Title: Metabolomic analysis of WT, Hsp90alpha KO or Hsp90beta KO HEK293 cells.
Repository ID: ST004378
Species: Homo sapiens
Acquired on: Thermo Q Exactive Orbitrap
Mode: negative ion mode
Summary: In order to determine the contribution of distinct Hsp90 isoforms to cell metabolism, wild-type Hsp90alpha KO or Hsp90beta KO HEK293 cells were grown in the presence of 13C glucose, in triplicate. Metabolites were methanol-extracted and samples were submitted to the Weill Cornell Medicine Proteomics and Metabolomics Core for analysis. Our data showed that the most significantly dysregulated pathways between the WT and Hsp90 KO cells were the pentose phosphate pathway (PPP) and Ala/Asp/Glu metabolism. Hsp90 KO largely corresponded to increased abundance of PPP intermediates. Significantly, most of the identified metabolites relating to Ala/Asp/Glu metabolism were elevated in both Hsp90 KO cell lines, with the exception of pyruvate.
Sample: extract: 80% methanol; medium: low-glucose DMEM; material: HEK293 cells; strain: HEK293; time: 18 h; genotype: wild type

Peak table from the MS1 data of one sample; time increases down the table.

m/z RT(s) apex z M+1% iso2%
231.098 608 9.3e4 - - -
184.061 608 8.2e4 - - -
139.999 608 7.8e4 - - -
257.072 608 7.5e4 - - -
347.103 609 4.1e5 - - -
874.114 609 3.9e5 1 36 40
168.036 609 3.5e5 - - -
208.935 609 2.4e5 - - -
316.080 609 2.2e5 - - -
324.098 609 2.1e5 - - -
999.135 609 2.1e5 - - -
250.020 609 1.6e5 - - -
222.046 609 1.6e5 - - -
305.064 609 1.6e5 - - -
294.087 609 1.6e5 - - -
132.058 609 1.4e5 - - -
156.025 609 1.3e5 - - -
165.019 609 1.3e5 - - -
363.097 609 1.2e5 - - -
94.273 609 1.1e5 - - -
242.098 609 7.7e4 - - -
93.632 609 5.9e4 - - -
250.093 610 4.1e5 - - -
292.090 610 4.0e5 - - -
148.070 610 2.2e5 - - -
896.095 610 1.2e5 - - -
86.025 610 1.2e5 - - -
76.669 610 1.1e5 - - -
290.088 611 2.3e5 - - -
359.168 611 1.5e5 - - -
198.017 611 1.4e5 - - -
395.145 611 1.2e5 - - -
236.078 611 6.2e4 - - -
74.250 611 4.8e4 - - -
160.061 612 4.0e5 - - -
171.973 612 3.7e5 - - -
277.051 612 2.7e5 - - -
124.043 612 2.0e5 - - -
291.131 612 1.5e5 - - -
399.074 612 1.2e5 - - -
328.062 612 1.1e5 - - -
82.972 613 2.7e5 - - -
161.981 613 2.6e5 - - -
356.983 613 2.4e5 - - -
207.127 613 2.1e5 - - -
249.109 613 2.0e5 - - -
149.075 613 1.7e5 - - -
380.104 613 1.5e5 - - -
188.068 613 1.5e5 - - -
123.992 613 1.1e5 - - -
267.987 613 1.1e5 - - -
89.099 613 1.0e5 - - -
265.990 613 1.0e5 - - -
123.986 613 5.3e4 - - -
123.949 615 2.6e5 - - -
330.481 615 2.3e5 - - -
123.972 615 1.3e5 - - -
288.120 615 1.1e5 - - -
170.057 615 1.1e5 - - -
944.035 615 6.2e4 - - -
101.685 615 4.2e4 - - -
329.483 616 2.7e5 - - -
328.484 616 2.4e5 - - -
303.979 616 2.1e5 - - -
106.923 616 2.0e5 - - -
145.082 616 1.9e5 - - -
250.976 616 1.9e5 - - -
246.982 616 1.9e5 - - -
72.993 616 1.8e5 - - -
145.087 616 1.3e5 - - -
97.041 616 1.3e5 - - -
407.989 616 1.3e5 - - -
383.484 616 1.2e5 - - -
70.044 616 5.7e4 - - -
463.987 616 4.7e4 - - -
125.946 617 2.8e5 - - -
248.979 617 2.8e5 - - -
108.920 617 2.1e5 - - -
299.985 617 1.3e5 - - -
410.984 617 1.0e5 - - -
70.046 617 9.6e4 - - -
305.976 617 9.2e4 - - -
382.486 617 9.0e4 - - -
238.984 617 8.9e4 - - -
130.042 617 8.9e4 - - -
752.397 617 8.0e4 - - -
89.100 617 7.9e4 - - -
383.103 617 7.9e4 - - -
499.655 617 7.6e4 - - -
70.045 617 7.1e4 - - -
145.109 618 3.6e5 - - -
288.778 618 1.7e5 - - -
164.012 618 1.6e5 - - -
409.986 618 1.3e5 - - -
144.992 618 1.2e5 - - -
197.022 618 1.1e5 - - -
418.000 618 1.1e5 - - -
464.986 618 9.3e4 - - -
192.958 618 9.1e4 - - -
110.917 618 8.1e4 - - -
155.010 618 8.1e4 - - -
301.983 619 2.6e5 - - -
319.107 619 2.1e5 - - -
354.986 619 1.9e5 - - -
462.989 619 1.6e5 - - -
173.996 619 1.5e5 - - -
91.967 619 1.4e5 - - -
411.983 619 1.3e5 - - -
316.097 619 1.2e5 - - -
132.868 619 1.1e5 - - -
838.023 619 9.2e4 - - -
460.992 619 8.0e4 - - -
252.974 619 7.7e4 - - -
170.911 619 6.9e4 - - -
515.991 619 3.8e4 - - -
74.940 621 2.6e5 - - -
125.001 621 1.8e5 - - -
199.970 621 1.6e5 - - -
127.943 621 1.0e5 - - -
498.990 621 9.0e4 - - -
358.980 621 8.9e4 - - -
91.031 621 7.1e4 - - -
353.987 621 6.2e4 - - -
408.988 621 5.8e4 - - -
128.892 622 4.0e5 1 15 109
311.109 622 2.4e5 - - -
355.984 622 1.6e5 - - -
366.976 622 8.7e4 - - -
78.716 622 8.1e4 - - -
126.998 622 7.6e4 - - -
286.880 622 6.1e4 - - -
153.019 622 6.0e4 - - -
461.991 622 5.7e4 - - -
133.052 623 1.8e5 - - -
132.886 623 1.7e5 - - -
148.072 623 1.6e5 - - -
331.479 623 1.4e5 - - -
288.109 623 1.1e5 - - -
162.982 623 9.0e4 - - -
110.985 623 7.5e4 - - -
95.994 623 7.4e4 - - -
84.991 624 1.5e5 - - -
148.863 624 1.1e5 - - -
168.914 624 8.1e4 - - -
126.936 624 6.9e4 - - -
381.487 624 5.7e4 - - -
194.058 624 4.7e4 - - -
146.866 625 4.1e5 - - -
144.870 625 3.8e5 - - -
154.993 625 1.6e5 - - -
298.124 625 8.4e4 - - -
254.962 625 6.6e4 - - -
131.051 626 1.0e5 - - -
166.029 626 8.7e4 - - -
290.775 626 5.9e4 - - -
222.077 626 5.6e4 - - -
142.014 626 4.9e4 - - -
162.842 628 2.3e5 - - -
164.840 628 1.9e5 - - -
246.020 628 1.7e5 - - -
132.043 628 1.3e5 - - -
145.978 628 1.3e5 - - -
147.975 628 1.1e5 - - -
344.075 628 1.1e5 - - -
328.963 628 8.6e4 - - -
233.908 628 7.7e4 - - -
239.925 628 7.4e4 - - -
217.091 628 7.0e4 - - -
185.003 628 4.9e4 - - -
183.963 629 4.1e5 - - -
322.135 629 4.0e5 - - -
82.954 629 3.3e5 - - -
224.988 629 3.0e5 - - -
226.986 629 2.9e5 - - -
169.020 629 2.2e5 - - -
136.892 629 2.1e5 - - -
102.020 629 2.1e5 - - -
193.082 629 2.0e5 - - -
423.033 629 1.4e5 - - -
316.115 629 1.3e5 - - -
190.039 629 1.3e5 - - -
421.035 629 1.3e5 - - -
84.951 629 1.1e5 - - -
292.059 629 8.9e4 - - -
166.836 629 8.6e4 - - -
205.931 629 7.3e4 - - -
334.101 629 6.8e4 - - -
185.057 629 6.7e4 - - -
327.069 629 6.1e4 - - -
77.566 629 6.0e4 - - -
147.049 629 5.5e4 - - -
272.089 629 5.5e4 - - -
134.056 630 2.6e5 - - -
158.046 630 2.5e5 - - -
203.020 630 2.3e5 - - -
95.025 630 1.7e5 - - -
149.056 630 1.7e5 - - -
293.081 630 1.6e5 - - -
135.945 630 1.3e5 - - -
391.147 630 1.2e5 - - -
133.014 630 9.4e4 - - -
127.004 630 8.4e4 - - -
314.112 630 8.3e4 - - -
115.004 630 7.7e4 - - -
296.091 630 7.6e4 - - -
186.052 630 6.5e4 - - -
180.067 630 5.7e4 - - -
157.025 630 5.5e4 - - -
120.055 630 5.0e4 - - -
111.999 631 2.2e5 - - -
132.954 631 1.9e5 - - -
809.112 631 1.5e5 - - -
154.087 631 1.4e5 - - -
217.048 631 8.5e4 - - -
312.120 631 8.1e4 - - -
169.968 631 7.6e4 - - -
140.994 631 6.7e4 - - -
161.452 631 6.3e4 - - -
248.054 631 6.3e4 - - -
127.076 631 6.0e4 - - -
167.046 631 4.6e4 - - -
213.017 632 3.3e5 - - -
161.057 632 2.6e5 - - -
173.082 632 1.4e5 - - -
366.142 632 8.3e4 - - -
708.119 632 6.5e4 - - -
138.031 632 5.3e4 - - -
993.680 634 1.0e5 2 65 -
792.146 634 9.5e4 - - -
140.072 634 9.1e4 - - -
720.070 635 3.9e5 1 37 -
230.103 635 1.2e5 - - -
395.059 635 9.9e4 - - -
543.063 635 8.1e4 - - -
393.061 635 8.0e4 - - -
725.085 635 7.9e4 - - -
226.103 635 7.1e4 - - -
250.093 636 3.5e5 - - -
358.126 636 2.5e5 - - -
95.976 636 2.2e5 - - -
206.049 636 2.0e5 - - -
210.932 636 2.0e5 - - -
545.070 636 1.9e5 - - -
362.103 636 1.3e5 - - -
77.567 636 1.3e5 - - -
286.070 636 1.2e5 - - -
665.119 636 1.1e5 - - -
256.050 636 1.1e5 - - -
261.066 636 1.1e5 - - -
216.018 636 1.0e5 - - -
272.007 636 9.5e4 - - -
421.158 636 9.3e4 - - -
170.833 636 8.7e4 - - -
339.063 636 8.5e4 - - -
169.098 636 6.2e4 - - -
723.073 636 5.6e4 - - -
182.046 636 4.3e4 - - -
148.062 637 2.9e5 - - -
667.125 637 1.5e5 - - -
581.050 637 1.3e5 - - -
294.087 637 1.1e5 - - -
113.989 637 9.8e4 - - -
88.988 637 8.8e4 - - -
664.615 637 8.4e4 - - -
178.977 637 6.9e4 - - -
171.981 637 6.5e4 - - -
357.107 637 5.5e4 - - -
292.090 638 3.0e5 - - -
159.066 638 1.6e5 - - -
438.150 638 1.5e5 - - -
662.609 638 1.3e5 - - -
579.038 638 6.9e4 - - -
173.045 638 4.9e4 - - -
187.072 640 3.7e5 - - -
228.051 640 2.0e5 - - -
389.126 640 1.9e5 - - -
722.068 640 1.6e5 - - -
350.094 640 5.5e4 - - -
141.056 640 5.4e4 - - -
186.108 641 1.6e5 - - -
288.085 641 1.5e5 - - -
269.145 641 1.0e5 - - -
350.104 641 8.8e4 - - -
180.088 641 8.6e4 - - -
277.151 641 8.3e4 - - -
216.046 641 7.7e4 - - -
335.096 641 7.5e4 - - -
417.109 641 7.4e4 - - -
286.105 641 6.6e4 - - -
104.038 642 2.8e5 - - -
104.040 642 1.1e5 - - -
163.991 642 1.0e5 - - -
170.057 642 9.4e4 - - -
150.887 642 8.8e4 - - -
116.929 642 7.4e4 - - -
145.019 642 7.1e4 - - -
186.114 642 6.7e4 - - -
254.081 642 5.9e4 - - -
108.902 642 5.2e4 - - -
72.009 643 3.9e5 - - -
432.129 643 3.1e5 - - -
104.039 643 3.0e5 - - -
161.994 643 2.5e5 - - -
143.022 643 2.5e5 - - -
171.066 643 2.2e5 - - -
348.108 643 2.1e5 - - -
435.119 643 1.9e5 - - -
246.057 643 1.8e5 - - -
282.065 643 1.7e5 - - -
324.062 643 1.6e5 - - -
237.124 643 1.6e5 - - -
132.946 643 1.6e5 - - -
222.066 643 1.5e5 - - -
327.087 643 1.5e5 - - -
318.042 643 1.5e5 - - -
200.056 643 1.4e5 - - -
156.066 643 1.4e5 - - -
299.102 643 1.2e5 - - -
104.007 643 8.7e4 - - -
241.217 643 8.0e4 - - -
357.142 643 7.8e4 - - -
78.238 643 7.7e4 - - -
273.101 643 7.1e4 - - -
135.895 643 6.2e4 - - -
579.758 643 6.1e4 - - -
407.124 644 1.4e5 - - -
162.077 644 1.4e5 - - -
263.071 644 9.8e4 - - -
152.884 644 9.6e4 - - -
377.112 644 9.3e4 - - -
104.041 644 6.8e4 - - -
226.002 644 5.1e4 - - -
152.030 645 3.2e5 - - -
267.072 645 1.8e5 - - -
275.082 645 1.6e5 - - -
157.062 645 7.0e4 - - -
153.019 645 6.8e4 - - -
307.073 647 4.2e5 - - -
664.123 647 2.4e5 - - -
278.080 647 1.3e5 - - -
217.083 647 1.1e5 - - -
845.185 647 1.1e5 - - -
236.060 647 9.6e4 - - -
168.914 647 5.7e4 - - -
213.150 647 4.3e4 - - -
78.959 648 2.5e5 - - -
220.093 648 2.3e5 - - -
307.041 648 1.8e5 - - -
150.023 648 1.6e5 - - -
179.066 648 1.0e5 - - -
248.044 648 7.5e4 - - -
149.024 648 7.5e4 - - -
150.056 648 6.6e4 - - -
198.108 649 3.2e5 - - -
459.060 649 2.7e5 - - -
461.057 649 1.8e5 - - -
307.051 649 1.4e5 - - -
642.131 649 1.2e5 - - -
275.089 649 9.8e4 - - -
299.119 649 9.8e4 - - -
302.048 649 8.9e4 - - -
222.077 649 7.8e4 - - -
99.045 649 6.8e4 - - -
161.036 649 6.2e4 - - -
220.887 649 5.8e4 - - -
152.047 649 5.2e4 - - -
180.030 649 5.1e4 - - -
173.118 649 4.6e4 - - -
277.071 650 3.0e5 - - -
286.060 650 2.9e5 - - -
350.069 650 2.4e5 - - -
168.035 650 2.0e5 - - -
192.088 650 1.5e5 - - -
202.072 650 1.3e5 - - -
279.068 650 1.2e5 - - -
382.033 650 1.2e5 - - -
185.118 650 8.8e4 - - -
309.109 650 8.5e4 - - -
192.018 650 7.1e4 - - -
138.031 650 6.7e4 - - -
166.051 650 6.5e4 - - -
102.056 650 5.9e4 - - -
163.040 650 4.7e4 - - -
266.088 651 2.8e5 - - -
126.905 651 1.1e5 - - -
242.114 651 5.9e4 - - -
116.043 651 5.8e4 - - -
249.055 653 3.1e5 - - -
156.912 653 1.5e5 - - -
168.030 653 1.2e5 - - -
129.031 653 8.9e4 - - -
171.077 653 6.5e4 - - -
275.118 653 6.2e4 - - -
128.072 653 5.7e4 - - -
163.015 653 5.6e4 - - -
167.035 653 5.6e4 - - -
183.103 653 5.4e4 - - -
118.969 653 4.8e4 - - -
312.823 654 2.8e5 - - -
352.076 654 2.6e5 1 24 -
